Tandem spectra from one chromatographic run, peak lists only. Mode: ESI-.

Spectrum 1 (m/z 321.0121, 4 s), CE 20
strong (>30%): 280.9980 243.0079 205.0052 190.9957 170.9839
medium (5-30%): 314.7895 305.7462 292.2863 292.1794 289.7361 280.2281 278.9842 271.8815 268.8515 257.3202 252.7453 251.2055 231.0714 229.1051 218.0384 216.7466 214.8445 203.9653 195.2471 192.8498 183.8562 180.9263 178.0524 168.1412 157.8055 145.0698 140.1516 128.1549 122.0652 108.0929
weak (<5%): 298.2980

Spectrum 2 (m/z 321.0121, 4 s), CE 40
strong (>30%): 166.9903 154.9888
medium (5-30%): 296.2345 275.3089 261.7225 260.1163 213.0516 164.9914 152.0374 141.0501 134.0951 122.8539 112.8431 105.8742
weak (<5%): 314.9146 287.3442 286.9495 286.3021 262.0736 245.2841 243.2789 238.2780 231.2147 226.1990 223.9457 222.0352 216.2729 214.2712 200.1255 175.1187 174.0895 169.0373 157.0770 156.9245 120.0950 109.1183

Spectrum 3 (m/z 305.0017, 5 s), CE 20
strong (>30%): 244.9588 238.7328 154.9937
medium (5-30%): 303.0046 290.0557 281.9070 244.9939 228.2531 216.1942 188.7916 174.2227 172.1364 102.9973
weak (<5%): 301.9827 298.7110 286.8404 285.1210 282.3441 274.8476 265.0571 252.0824 238.7935 231.8603 225.9742 222.2217 220.1277 217.9808 203.8164 202.9240 201.2288 198.0065 176.8206 153.9942 143.1640 140.9223 136.9962

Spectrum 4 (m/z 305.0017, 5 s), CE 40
strong (>30%): 244.9824 128.9944
medium (5-30%): 298.7410 297.0249 295.8893 282.7847 280.0134 273.9726 224.8460 223.1660 221.7763 218.1462 217.9152 214.8008 206.7942 203.7817 201.2288 197.8255 190.9907 189.2028 182.1489 175.9192 163.8056 157.9278 152.0417 149.1150 143.1135 141.1535 139.9952 138.8458 129.0456 110.9491 109.8648 104.8749
weak (<5%): 265.0854 127.9578

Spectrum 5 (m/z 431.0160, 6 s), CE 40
strong (>30%): 242.9874
medium (5-30%): 426.4912 418.2955 417.0806 382.3547 354.6622 351.9697 339.1543 323.8615 302.6900 238.9946 228.7895 218.9120 203.1579 202.0977 191.1300 168.8136 117.9399
weak (<5%): 411.0016 409.7429 398.9697 388.9090 388.2990 386.6564 374.8395 367.3781 364.3722 345.8911 317.1953 312.2979 303.3194 279.9897 264.2992 261.1097 227.1776 204.0961

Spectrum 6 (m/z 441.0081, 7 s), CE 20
strong (>30%): 433.8488 381.3890 381.2759 365.2021 332.9724 301.0135 297.0012 281.2184 274.0056 239.2023 213.0316
medium (5-30%): 433.1151 430.9183 394.4341 372.8695 363.6624 355.9926 349.6906 345.9431 314.1007 302.9986 296.2943 285.9395 281.2538 278.7520 264.7402 261.9188 261.8631 258.0178 232.9760 223.7690 203.1915 179.8756 158.1070 129.8882 105.9458

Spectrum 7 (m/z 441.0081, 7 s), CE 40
strong (>30%): 371.0207 142.9904 117.9714
medium (5-30%): 431.8064 427.0514 400.9096 363.9800 321.3637 298.6989 275.2051 211.2435 203.1715 201.0809 198.9949 135.8267 131.8577
weak (<5%): 438.3185 436.3917 420.6596 407.3887 390.2265 352.1328 329.1630 315.0688 296.7074 295.9951 280.9213 280.8048 208.8503 205.9513 195.1840 190.9667 109.1220 107.1336 106.0424 103.9902

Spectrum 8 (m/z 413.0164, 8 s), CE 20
strong (>30%): 377.2922 306.9819 287.0039 280.0149 229.0074 213.0166 201.1110
medium (5-30%): 382.1440 381.8240 381.2271 325.2653 312.9926 290.9030 287.0721 267.9916 246.7291 241.7576 230.7499 169.8223 158.9836 133.9250 116.9158 116.0566 107.9051
weak (<5%): 362.4160 341.9323 332.2175 284.8861 254.1291 252.1928 217.7452 149.9821 147.0715 142.0638 136.0984 130.0229

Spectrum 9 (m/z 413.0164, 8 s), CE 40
strong (>30%): 358.9456 234.9852 188.9958 171.0994 159.0228
medium (5-30%): 389.8077 383.2784 374.2804 321.9120 317.8839 263.9969 261.0648 248.2332 240.9858 219.1783 219.0406 211.2639 185.1786 182.8574 169.0260 142.9512 131.9435 115.9442 106.0854
weak (<5%): 408.9551 400.3250 398.6712 378.1244 360.0251 347.3928 265.2609 238.0419 237.9135 222.9899 205.1602 140.8233

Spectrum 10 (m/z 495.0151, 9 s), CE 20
strong (>30%): 396.9939 377.9922 355.2721 305.0014 290.9871 204.8040 191.0112 147.0084 109.0653
medium (5-30%): 471.2399 452.5384 450.4635 450.3752 434.9984 432.2773 423.1534 422.8588 398.8726 395.8854 375.9910 364.3722 357.0764 356.9846 349.7385 345.0768 338.7254 327.9224 305.3818 286.8906 279.9025 246.9804 233.2866 161.1555 147.0249 145.9983 122.9502

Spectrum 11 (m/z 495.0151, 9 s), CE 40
strong (>30%): 492.9232 354.9766 322.9868 315.0235 307.0187 273.9865 271.0003 240.9878 181.0072 130.9951
medium (5-30%): 476.0749 423.9562 398.4768 386.2737 333.2918 311.9959 299.2567 262.8711 247.0132 222.0080 195.9938 150.9334 141.0923
weak (<5%): 485.7271 480.2884 470.1084 469.7693 451.1859 419.4625 407.2063 403.3285 373.4336 333.3147 281.3358 200.1305 148.1401

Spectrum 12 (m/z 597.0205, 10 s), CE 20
strong (>30%): 497.0001 483.3689 474.0098 452.9948 414.9894 413.0247 411.0396 393.0060 384.9881 367.0197 358.0038 356.9994 324.9965 299.9786 296.9907 264.9957 254.9857 221.0197 215.0107 190.9959 155.0106 154.0124
medium (5-30%): 577.0139 503.0275 450.9718 424.0202 412.0192 370.2090 369.1903 352.9869 312.0115 302.1821 300.8601 222.2683 222.2424 215.0708

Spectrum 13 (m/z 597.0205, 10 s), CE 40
strong (>30%): 491.5717 432.9908 417.9839 402.9815 365.0427 355.0164 348.9880 325.9951 290.9869 272.9952 262.9850 223.0146 204.9724 202.9982 166.9988 154.9929 112.9829 111.0819
medium (5-30%): 551.9701 550.8110 418.2956 415.2435 390.8654 343.3997 338.7894 335.0053 329.1638 306.2245 303.7373 291.1937 269.9587 250.0715 138.9892 131.8369 111.1066 103.9761

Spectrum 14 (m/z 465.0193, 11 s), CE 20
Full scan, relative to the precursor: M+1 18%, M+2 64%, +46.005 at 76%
strong (>30%): 417.0610 366.9824 334.9870 320.9899 280.9994 261.0316 240.0415 233.0009 181.0099 154.9880 130.9898
medium (5-30%): 462.3014 458.9962 450.3666 448.3325 446.9717 434.7520 380.8105 375.7181 335.3490 313.0787 289.0242 281.0205 280.9796 261.0648 248.2825 212.9514 209.8312 203.1024 201.8754 160.9613 156.0764 131.0318 131.0044 115.8993
weak (<5%): 451.7252

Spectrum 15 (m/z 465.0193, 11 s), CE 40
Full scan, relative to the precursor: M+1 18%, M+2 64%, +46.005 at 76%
strong (>30%): 256.9862 249.0118 244.9820 241.0172 229.0052 178.9885 175.0516 121.0096
medium (5-30%): 457.9240 424.3757 416.3353 411.8569 378.3301 371.2734 339.9166 339.3849 302.0250 297.2166 188.0133 178.1313
weak (<5%): 443.0040 399.0742 391.1267 389.1353 346.0657 340.3077 311.0529 301.8317 284.8685 266.8658 257.0861 241.8765 227.8508 226.8111 200.2045 121.0685

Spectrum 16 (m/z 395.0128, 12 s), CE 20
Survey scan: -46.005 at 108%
strong (>30%): 376.9861 336.9758 290.9790 280.9974 278.9875 245.1193 222.9950
medium (5-30%): 392.3240 381.8315 378.0856 364.8502 364.6975 339.2759 337.0446 321.1332 291.0335 282.7293 279.0539 265.9352 261.1715 259.0240 227.8124 208.7599 164.0905 130.1139
weak (<5%): 380.0604 346.8293 298.7290 269.3079 268.2421 234.1210 182.0739 160.0716 152.9734 146.0109 101.9584

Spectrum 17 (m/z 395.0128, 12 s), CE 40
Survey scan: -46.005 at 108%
strong (>30%): 326.7658 266.2131 216.9822 190.9808
medium (5-30%): 382.4159 368.3183 352.6811 331.3562 287.7001 245.1153 234.0040 232.9787 218.9326 210.8952 199.1186 191.0111 177.9643 146.8818 142.8688 139.1741 137.9821 127.8281 120.8620
weak (<5%): 368.3316 358.9158 345.9848 342.8399 334.1531 249.9908 235.0689 218.8811 182.9334 176.8071 139.1368 136.1714 122.1449

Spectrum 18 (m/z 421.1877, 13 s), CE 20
strong (>30%): 334.9859 234.9773 183.8752 154.9925 138.0811 135.8594
medium (5-30%): 416.0515 394.4686 377.8607 361.8613 360.9626 341.0778 337.3958 274.7051 258.0020 216.8183 213.8948 182.9263 178.0339 161.0981 148.9283 135.8835 113.9834
weak (<5%): 335.9477 324.6567 290.2926 278.7520 242.2119 198.9714 183.9041 176.8220 166.8050 122.9001 112.1388 107.9954 100.0632

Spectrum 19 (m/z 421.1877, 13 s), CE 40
strong (>30%): 412.9301 265.7629 159.0084 147.0027 128.9947
medium (5-30%): 408.4771 379.7717 358.0031 339.3271 280.9796 272.9989 265.8096 256.8520 178.9350 178.0385 164.9913 142.8147 141.8592 125.0405
weak (<5%): 336.8851 331.8754 307.9137 287.6921 265.8672 265.8502 263.8133 258.0681 253.0328 234.7701 215.0808 195.2277 177.9087 169.9189 147.0594 120.0840 117.0757

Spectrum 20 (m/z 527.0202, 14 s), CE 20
strong (>30%): 527.0235 414.9969 412.9890 362.9859 322.9922 315.0141 305.0054 144.9886
medium (5-30%): 510.9801 497.3119 490.8051 484.4100 461.3451 439.8922 439.5276 418.5090 393.3649 340.3334 336.2919 320.2491 314.8529 312.1812 308.9890 302.1342 276.9690 245.9761 227.2460 185.8889 177.9552 121.0035 108.0207
weak (<5%): 520.3668 497.9789 269.7589 174.8934 136.1551

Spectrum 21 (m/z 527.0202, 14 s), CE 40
strong (>30%): 467.0009 366.9868 344.9965 314.9892 304.9841 279.0078 262.9922 249.0179 246.9973 164.9960 134.9862 121.0662
medium (5-30%): 520.8118 497.5958 483.5381 464.8540 445.7303 426.5059 410.6584 345.7941 333.8823 327.4063 322.9872 301.0349 282.9821 264.1574 264.1072 222.9996 213.2089 199.0163 135.0236 121.1059
weak (<5%): 300.3119 273.2821 190.0980 168.9311

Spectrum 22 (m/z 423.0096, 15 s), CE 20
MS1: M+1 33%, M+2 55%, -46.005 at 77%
strong (>30%): 364.9783 331.9618 276.9876 244.9766 215.0101 170.9860 162.9994 143.1038
medium (5-30%): 416.2289 389.3616 354.9729 320.9774 319.8324 317.3434 309.2701 303.3254 248.9856 237.0010 228.9369 216.0766 193.0424 172.9722 171.0210 169.9901 148.8901 133.9611 100.9426
weak (<5%): 407.9643 334.3692 327.1736 312.9557 195.9571 186.8239 159.0483 119.9198 113.0056

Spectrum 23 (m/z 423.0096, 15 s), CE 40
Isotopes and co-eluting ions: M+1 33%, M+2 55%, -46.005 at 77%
strong (>30%): 314.1871 278.9886 278.9663 268.9819 225.1755 128.9079
medium (5-30%): 409.4403 386.1234 378.0703 342.0095 324.9136 303.1196 301.8317 279.0320 276.9613 227.0692 225.7454 202.0187 191.0483 156.8493 144.9416 129.1362 118.9926 101.9722
weak (<5%): 401.3483 388.3743 387.4504 337.3826 322.0185 289.2510 274.9570 196.2102 165.9395 164.0994 157.0857 126.9922

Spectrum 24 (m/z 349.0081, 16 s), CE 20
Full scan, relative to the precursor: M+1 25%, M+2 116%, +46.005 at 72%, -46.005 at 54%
strong (>30%): 345.3677 310.9725 253.9194 249.0720 223.0004 208.9850 205.0046 197.0001 148.9853
medium (5-30%): 345.4172 340.0576 321.3326 301.0108 299.9802 296.2524 295.1703 291.7220 287.9221 285.8728 274.2831 269.3022 262.1907 260.9075 253.8298 238.1332 231.8333 225.7547 198.9077 195.0869 171.7897 171.0162 165.8633 161.1511 149.9270 140.1722 109.1110

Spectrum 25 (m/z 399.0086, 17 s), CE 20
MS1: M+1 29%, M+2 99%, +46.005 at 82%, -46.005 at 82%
strong (>30%): 355.0027 296.9890 286.9951 255.0047 233.0054 225.0150 143.0259 135.0061 129.0168 107.0448
medium (5-30%): 367.8314 364.7249 339.1452 307.1398 297.2781 286.2079 285.1999 283.6961 272.2417 259.1612 251.1228 235.8531 230.2801 225.0344 196.9902 187.0235 184.0637 183.8670 175.9294 159.9968 153.9855 151.9559 135.0257 123.9081 113.9018 106.1355

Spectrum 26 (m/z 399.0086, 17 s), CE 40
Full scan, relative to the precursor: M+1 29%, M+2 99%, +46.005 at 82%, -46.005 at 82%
strong (>30%): 313.1096 240.9908 222.9841 221.9951 219.1706 199.0064 147.0231 110.0976
medium (5-30%): 378.1394 372.2612 368.0181 366.3459 350.0173 348.0650 341.2062 334.0006 332.0528 331.0905 305.1690 299.3404 297.8823 281.2827 279.8850 264.9156 250.2706 240.9312 240.2080 226.9180 226.2199 184.1344 148.1063 142.1218 130.8886 129.1207 122.8847 113.9946

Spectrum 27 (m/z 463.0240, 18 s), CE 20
strong (>30%): 445.0198 442.9830 383.0100 362.9856 337.0256 319.2190 314.9713 307.7933 300.9883 264.9953 259.0179 250.0107 247.0020
medium (5-30%): 461.0464 452.6642 448.4430 420.8521 413.1066 412.6970 379.8439 370.8262 366.2957 358.8518 351.3830 342.1381 321.7690 311.0519 277.2853 265.0462 254.9999 213.0211 164.0460 130.0720 113.0583 102.9977 100.8693

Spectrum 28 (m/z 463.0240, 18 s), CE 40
strong (>30%): 267.9923 258.9904 250.9944 246.9752 218.9844 206.9908 168.9911 142.9944
medium (5-30%): 456.9423 430.6729 360.1240 360.0581 335.0816 289.8485 261.7843 259.0082 246.0252 213.1683 174.9118 110.9491
weak (<5%): 443.2821 354.3022 349.3655 345.1479 337.2936 320.0998 272.2478 266.9908 246.1942 237.9561 233.2813 219.0133 213.8643 169.0176 143.9917 129.1325

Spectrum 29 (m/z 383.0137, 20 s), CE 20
strong (>30%): 365.0069 327.1398 266.9763 261.0309 258.9735 234.9996 228.9844 194.9905 179.9783 121.9266
medium (5-30%): 380.7675 367.1849 352.9227 348.4120 345.4063 342.2217 330.7363 327.9916 323.0493 320.1869 316.9601 313.9960 289.7454 280.6941 227.9173 222.9116 204.1739 200.9527 194.8636 188.2379 165.9350 147.9371 129.8440 121.0647 115.1151 110.9234

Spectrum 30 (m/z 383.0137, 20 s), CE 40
strong (>30%): 334.9734 302.9742 234.9969 228.9893 227.0318 126.8494 116.9937
medium (5-30%): 372.9098 367.1249 318.9066 285.8200 213.7525 207.8266 199.1301 117.0362
weak (<5%): 373.9713 372.3863 370.7176 369.1127 369.0059 365.4415 339.8333 310.3349 309.3191 303.7858 287.9575 283.0552 279.8531 265.8785 235.0742 227.0888 186.8571 184.1859 179.0499 166.9172 162.8547

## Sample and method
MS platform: Agilent 6560 Ion Mobility
Method: negative mode, DDA, reversed phase lipidomics
Run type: pooled QC
This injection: material: Kidney; chromatography: Reversed phase; Thermo Hypersil GOLD aQ (100 x 2.1mm,1.9um)
Title: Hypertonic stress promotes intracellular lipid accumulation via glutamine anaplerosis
